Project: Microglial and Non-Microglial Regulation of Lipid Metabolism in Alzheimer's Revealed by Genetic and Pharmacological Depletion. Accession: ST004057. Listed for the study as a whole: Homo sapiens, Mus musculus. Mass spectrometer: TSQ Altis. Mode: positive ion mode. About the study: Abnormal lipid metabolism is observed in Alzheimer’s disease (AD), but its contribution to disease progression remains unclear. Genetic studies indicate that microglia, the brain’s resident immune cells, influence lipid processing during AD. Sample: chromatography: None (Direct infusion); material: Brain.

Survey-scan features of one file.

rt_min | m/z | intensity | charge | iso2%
0.06 | 906.1 | 3.3e5 | - | -
0.10 | 978.0 | 3.2e5 | - | -
0.23 | 984.1 | 2.7e5 | - | -
0.30 | 878.0 | 2.5e5 | - | -
0.34 | 959.0 | 3.0e5 | - | -
0.38 | 850.9 | 3.0e5 | - | -
0.39 | 868.9 | 2.9e5 | - | -
0.40 | 861.9 | 2.8e5 | - | -
0.43 | 878.0 | 3.4e5 | - | -
0.44 | 875.9 | 3.4e5 | - | -
0.45 | 918.3 | 3.1e5 | - | -
0.47 | 985.0 | 2.8e5 | - | -
0.48 | 970.9 | 2.8e5 | - | -
0.49 | 879.8 | 3.0e5 | - | -
0.50 | 845.9 | 3.3e5 | - | -
0.50 | 980.1 | 2.4e5 | - | -
0.51 | 994.8 | 3.4e5 | - | -
0.51 | 925.2 | 3.4e5 | - | -
0.52 | 848.9 | 3.4e5 | - | -
0.53 | 860.0 | 3.4e5 | - | -
0.55 | 969.3 | 3.0e5 | - | -
0.57 | 985.1 | 3.4e5 | - | -
0.57 | 825.9 | 3.3e5 | - | -
0.58 | 988.3 | 3.4e5 | - | -
0.58 | 990.9 | 3.4e5 | - | -
0.58 | 968.9 | 3.1e5 | - | -
0.58 | 998.0 | 2.1e5 | - | -
0.59 | 961.0 | 3.3e5 | 1 | -
0.60 | 967.9 | 3.3e5 | - | -
0.60 | 549.7 | 2.6e5 | - | -
0.61 | 956.0 | 2.8e5 | - | -
0.61 | 997.0 | 2.3e5 | - | -
0.62 | 998.7 | 3.4e5 | - | -
0.63 | 950.9 | 3.2e5 | - | -
0.64 | 910.2 | 2.9e5 | - | -
0.64 | 925.1 | 2.7e5 | - | -
0.64 | 919.2 | 2.3e5 | - | -
0.64 | 983.1 | 2.1e5 | - | -
0.64 | 864.0 | 3.4e5 | - | -
0.64 | 878.0 | 1.5e5 | - | -
0.65 | 942.2 | 2.8e5 | - | -
0.65 | 995.0 | 2.7e5 | - | -
0.65 | 905.9 | 2.6e5 | - | -
0.66 | 915.2 | 3.4e5 | - | -
0.66 | 892.8 | 3.2e5 | - | -
0.66 | 950.1 | 2.5e5 | - | -
0.69 | 990.3 | 3.3e5 | - | -
0.69 | 986.7 | 3.4e5 | - | -
0.69 | 924.1 | 3.0e5 | - | -
0.69 | 819.2 | 2.8e5 | - | -
0.70 | 923.2 | 3.0e5 | - | -
0.71 | 778.9 | 3.2e5 | - | -
0.71 | 958.0 | 3.2e5 | - | -
0.71 | 886.9 | 2.8e5 | - | -
0.71 | 988.0 | 2.7e5 | - | -
0.71 | 860.9 | 2.0e5 | - | -
0.74 | 898.9 | 3.2e5 | - | -
0.74 | 724.9 | 3.0e5 | - | -
0.74 | 983.2 | 2.2e5 | - | -
0.75 | 954.2 | 3.4e5 | - | -
0.75 | 948.9 | 3.3e5 | - | -
0.75 | 870.2 | 3.3e5 | - | -
0.75 | 992.3 | 3.2e5 | - | -
0.75 | 918.1 | 2.9e5 | - | -
0.76 | 800.9 | 3.3e5 | - | -
0.76 | 966.2 | 2.8e5 | - | -
0.77 | 971.1 | 2.6e5 | - | -
0.78 | 891.6 | 3.4e5 | - | -
0.78 | 938.0 | 2.8e5 | - | -
0.79 | 996.4 | 2.6e5 | - | -
0.79 | 927.0 | 3.3e5 | - | -
0.79 | 997.9 | 3.1e5 | - | -
0.79 | 993.1 | 3.0e5 | - | -
0.80 | 734.7 | 3.3e5 | - | -
0.80 | 994.2 | 3.0e5 | - | -
0.80 | 862.0 | 2.2e5 | - | -
0.81 | 939.7 | 3.2e5 | - | -
0.81 | 874.9 | 3.1e5 | - | -
0.81 | 970.7 | 2.7e5 | - | -
0.82 | 870.3 | 3.3e5 | - | -
0.82 | 937.1 | 3.1e5 | - | -
0.82 | 990.7 | 2.8e5 | - | -
0.83 | 730.9 | 3.2e5 | - | -
0.83 | 868.3 | 2.8e5 | - | -
0.83 | 936.7 | 2.5e5 | - | -
0.84 | 988.8 | 2.7e5 | - | -
0.84 | 894.0 | 3.0e5 | - | -
0.84 | 982.2 | 2.9e5 | - | -
0.84 | 974.7 | 2.5e5 | - | -
0.84 | 862.9 | 1.9e5 | - | -
0.85 | 905.1 | 3.3e5 | - | -
0.85 | 891.1 | 2.9e5 | - | -
0.85 | 980.2 | 1.8e5 | - | -
0.86 | 922.4 | 3.4e5 | - | -
0.86 | 553.7 | 3.0e5 | - | -
0.86 | 975.8 | 3.0e5 | - | -
0.86 | 986.9 | 2.9e5 | - | -
0.87 | 862.4 | 3.2e5 | - | -
0.87 | 880.0 | 3.2e5 | - | -
0.87 | 785.2 | 3.2e5 | - | -
